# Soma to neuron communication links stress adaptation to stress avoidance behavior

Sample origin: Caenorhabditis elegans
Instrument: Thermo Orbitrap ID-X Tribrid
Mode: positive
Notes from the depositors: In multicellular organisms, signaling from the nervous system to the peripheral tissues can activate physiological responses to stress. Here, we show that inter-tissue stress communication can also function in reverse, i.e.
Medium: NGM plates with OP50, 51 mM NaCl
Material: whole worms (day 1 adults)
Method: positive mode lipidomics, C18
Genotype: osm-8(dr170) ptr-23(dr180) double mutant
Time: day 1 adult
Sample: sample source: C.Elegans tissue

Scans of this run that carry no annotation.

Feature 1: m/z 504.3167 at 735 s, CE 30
88.1119 100
174.8550 70
77.0495 68
178.1908 61

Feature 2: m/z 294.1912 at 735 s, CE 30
70.4739 100
113.6774 94
141.5600 88
64.8528 81
214.6971 78

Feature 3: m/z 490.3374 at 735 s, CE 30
88.1119 100
59.0603 66
317.0642 57
454.5077 50

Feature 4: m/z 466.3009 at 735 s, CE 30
283.2640 100
194.1662 81
176.9626 76
100.1109 66
130.9814 65
196.9520 62

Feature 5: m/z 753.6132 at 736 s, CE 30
184.0731 100
613.5183 12

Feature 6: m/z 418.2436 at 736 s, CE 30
349.4330 100
290.7516 97
50.9118 95
188.4467 94
80.2626 83

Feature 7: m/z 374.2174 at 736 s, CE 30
74.0965 100
116.2489 87
200.6181 81
53.8316 75
62.5637 73

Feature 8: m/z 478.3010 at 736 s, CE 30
88.1120 100
181.6232 28
57.6718 28
102.6288 28
304.3700 27
85.9555 26
141.5961 26
314.4346 24

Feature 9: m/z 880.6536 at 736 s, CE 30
184.0730 100
625.5196 10
842.3549 9
253.7340 8
344.9677 8
229.1899 8
773.4210 8

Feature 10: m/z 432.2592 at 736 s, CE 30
88.1120 100
63.9068 43
106.0119 41
424.9382 41
67.0983 38
287.7564 36

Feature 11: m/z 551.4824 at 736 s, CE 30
83.2968 100
92.9114 98
486.2801 88
165.2373 80

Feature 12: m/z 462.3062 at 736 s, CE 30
88.1119 100
102.1278 66
345.8661 60
306.2326 59

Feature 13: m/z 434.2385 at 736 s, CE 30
88.1120 100
141.0461 96
70.0763 89
91.0210 85
69.9842 83
91.9157 81

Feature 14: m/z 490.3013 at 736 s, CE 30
88.1120 100
84.4647 72
280.7522 70
52.6537 69

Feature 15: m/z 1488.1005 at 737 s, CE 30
184.0731 100
772.5825 10

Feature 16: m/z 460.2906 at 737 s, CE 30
88.1119 100
102.1280 91
68.9440 79
139.0596 71

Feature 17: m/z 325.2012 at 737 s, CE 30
123.0807 100
282.4826 91
119.6489 83
83.6039 79
141.8290 76
147.9724 66

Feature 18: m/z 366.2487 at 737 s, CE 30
181.8640 100
337.8700 90
219.0283 88

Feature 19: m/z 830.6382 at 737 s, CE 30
184.0731 100
772.5832 8

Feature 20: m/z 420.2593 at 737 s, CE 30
101.4279 100
196.9706 82
188.3461 80
232.4005 71

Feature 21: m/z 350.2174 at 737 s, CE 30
122.3218 100
68.5560 84
92.6930 82
57.3391 79

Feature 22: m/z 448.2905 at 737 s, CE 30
88.1119 100
70.7260 51
73.1421 51
60.7596 46
63.7195 46

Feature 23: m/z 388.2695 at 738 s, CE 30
88.1120 100
55.4732 49
50.7916 46
187.1850 44
50.6888 42

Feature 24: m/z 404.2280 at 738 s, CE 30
88.1119 100
68.0237 52
252.9300 48
201.8695 45

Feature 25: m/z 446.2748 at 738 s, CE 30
88.1120 100
131.9469 60
78.9852 53
267.9261 51

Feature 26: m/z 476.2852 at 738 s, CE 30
339.8206 100
54.9748 87
230.8986 82
118.0889 79
259.0006 78
73.9256 75

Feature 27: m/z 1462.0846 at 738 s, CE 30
184.0732 100
746.5698 15
184.0529 4

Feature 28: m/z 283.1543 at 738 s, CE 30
85.8275 100
99.8289 99
101.9159 98
136.6621 85

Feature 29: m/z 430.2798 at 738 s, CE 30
55.3242 100
363.1193 95

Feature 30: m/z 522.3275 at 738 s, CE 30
267.8591 100
466.4742 85
108.4069 85
449.8319 83

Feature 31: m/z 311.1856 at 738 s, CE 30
95.4289 100
140.3200 94
135.3505 82

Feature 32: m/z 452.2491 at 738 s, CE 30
155.6814 100
75.1461 98

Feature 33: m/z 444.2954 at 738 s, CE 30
50.4222 100
386.8410 94
65.3041 93
88.3681 89

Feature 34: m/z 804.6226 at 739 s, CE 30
184.0732 100
740.6906 7
522.1813 7
155.9210 6
135.9156 5

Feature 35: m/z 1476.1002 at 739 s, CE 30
184.0732 100
772.5904 11

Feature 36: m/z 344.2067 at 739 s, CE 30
119.4745 100
68.8187 100
62.9679 98
87.3371 98
105.7681 98
57.9851 97
51.7126 94
143.3309 92
59.1839 92
66.4504 90
52.0408 85

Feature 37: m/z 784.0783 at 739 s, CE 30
184.0731 100
146.9813 5
86.0963 4

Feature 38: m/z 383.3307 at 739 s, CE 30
383.3302 100
54.9148 25
380.4070 24
299.2610 23
67.0505 22

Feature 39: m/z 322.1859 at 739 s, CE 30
162.8915 100
126.1368 97
235.9806 94
296.0050 81

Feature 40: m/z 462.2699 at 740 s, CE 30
229.9228 100
378.9274 98
66.8896 84
410.1942 78
126.0454 78
394.0242 78
62.9090 74

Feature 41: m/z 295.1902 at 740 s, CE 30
93.6568 100
152.3647 93
75.8604 79

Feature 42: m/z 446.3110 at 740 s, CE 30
245.8684 100
65.7138 94
153.0593 88
86.5430 88
159.3345 83
64.3015 75

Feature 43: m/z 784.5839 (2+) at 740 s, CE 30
184.0731 100

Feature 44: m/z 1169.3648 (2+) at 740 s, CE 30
184.0732 100
794.5658 34
735.4935 19
795.5680 16
611.4956 15
772.5866 14
504.3484 12
589.5195 8
490.3286 7
736.5010 7
773.5878 7
612.5061 6

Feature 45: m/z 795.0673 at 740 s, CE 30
146.9816 100
611.5004 47
735.4926 25
589.5185 24
612.5038 22
86.0963 21
736.4968 12
590.5222 10

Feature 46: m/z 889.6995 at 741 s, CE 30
184.0733 100
504.3454 9
301.0127 9
490.3321 8
772.5872 7
300.0150 7

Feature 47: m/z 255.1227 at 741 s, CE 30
177.6892 100
169.3815 90
124.1223 87

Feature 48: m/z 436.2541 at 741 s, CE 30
81.1799 100
58.3205 78
57.8667 76
52.9388 76
292.3398 71
65.0514 71
87.8155 70

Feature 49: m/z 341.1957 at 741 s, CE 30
216.5550 100
262.9065 95
71.8295 94

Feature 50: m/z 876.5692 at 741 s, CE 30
146.9820 100
794.5705 89
611.5022 88
735.4946 76
589.5151 41
184.0732 35
418.0439 25
659.1592 24
700.4788 23
92.9281 22
102.9842 21

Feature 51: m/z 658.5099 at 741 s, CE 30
89.0596 100
133.0860 71
177.1117 53
103.1078 46
168.9765 42
119.8470 42

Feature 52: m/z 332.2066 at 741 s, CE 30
165.5062 100
117.1154 79
126.4368 76

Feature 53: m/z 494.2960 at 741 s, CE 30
351.4692 100
227.9124 76
77.3723 68
319.5158 67

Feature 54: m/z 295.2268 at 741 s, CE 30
235.7977 100
256.5124 94
104.9112 81
138.5588 80

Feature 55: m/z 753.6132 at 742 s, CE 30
184.0731 100
613.5199 5

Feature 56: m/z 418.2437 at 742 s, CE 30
64.6623 100
225.1344 90
74.4887 89
67.3039 85
68.6630 80
60.3811 76
62.7547 74

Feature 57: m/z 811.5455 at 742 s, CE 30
184.0731 100
185.0765 10
86.0962 5

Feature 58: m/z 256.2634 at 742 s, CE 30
256.2630 100
50.0051 21
54.9521 20
101.8838 18

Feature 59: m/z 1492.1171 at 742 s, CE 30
184.0731 100
185.0767 19
278.8984 10
545.1282 10
708.0369 10
271.1532 10
566.4296 9

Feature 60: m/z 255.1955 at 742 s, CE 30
206.1047 100
72.1043 93
182.8345 92
70.0200 84

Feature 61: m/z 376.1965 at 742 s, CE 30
58.0320 100
65.9503 95
68.0936 95
74.5281 95
66.7001 85
120.4667 84
104.7980 80

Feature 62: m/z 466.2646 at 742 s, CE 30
113.8612 100
84.8774 99
124.9837 98
56.0052 90

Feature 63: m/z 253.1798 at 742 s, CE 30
98.9593 100
151.5978 97
71.1992 96
101.2623 95
96.0000 91
183.2777 86
61.6803 85
230.9922 76

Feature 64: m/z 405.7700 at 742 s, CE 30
321.2083 100
147.6038 87
254.8768 84
92.7337 77
130.7509 75
66.4244 72
150.7040 72

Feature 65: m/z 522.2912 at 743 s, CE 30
238.1655 100
459.9498 94
472.9644 91
403.8763 78

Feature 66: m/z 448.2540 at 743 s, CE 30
264.3204 100
164.2535 97
135.0517 94
89.3228 94
377.8991 92
86.6321 83

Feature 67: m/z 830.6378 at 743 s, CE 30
184.0733 100
772.5847 8

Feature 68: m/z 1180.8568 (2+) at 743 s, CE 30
794.5673 100
735.4923 60
611.5022 52
795.5714 41
589.5198 20
612.5038 19
736.5004 18
590.5207 11
796.5811 8
822.6221 7
1648.2638 7
1399.3989 6
1205.1136 6
221.1045 6

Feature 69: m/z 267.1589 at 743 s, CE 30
263.4042 100
57.5636 98
210.4341 91
175.6713 85
204.0242 85

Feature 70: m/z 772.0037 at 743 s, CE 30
184.0734 100

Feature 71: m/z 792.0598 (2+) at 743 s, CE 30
504.3445 100
490.3299 72
589.5248 34
810.5349 26
184.0733 26
651.5392 24
1079.7767 21
505.3501 21
934.5289 19
657.4498 19
461.2080 17
762.1290 17

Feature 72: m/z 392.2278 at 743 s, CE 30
149.0230 100
150.0262 38
167.0343 17
225.1464 9
337.8723 8

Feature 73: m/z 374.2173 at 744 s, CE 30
81.8425 100
55.8499 97
54.9875 96
357.0819 93
203.7549 91
114.3049 87
200.1757 83

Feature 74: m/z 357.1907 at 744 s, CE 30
267.9591 100
64.6054 98
232.8640 83
215.9363 83
93.5796 77
160.6025 75
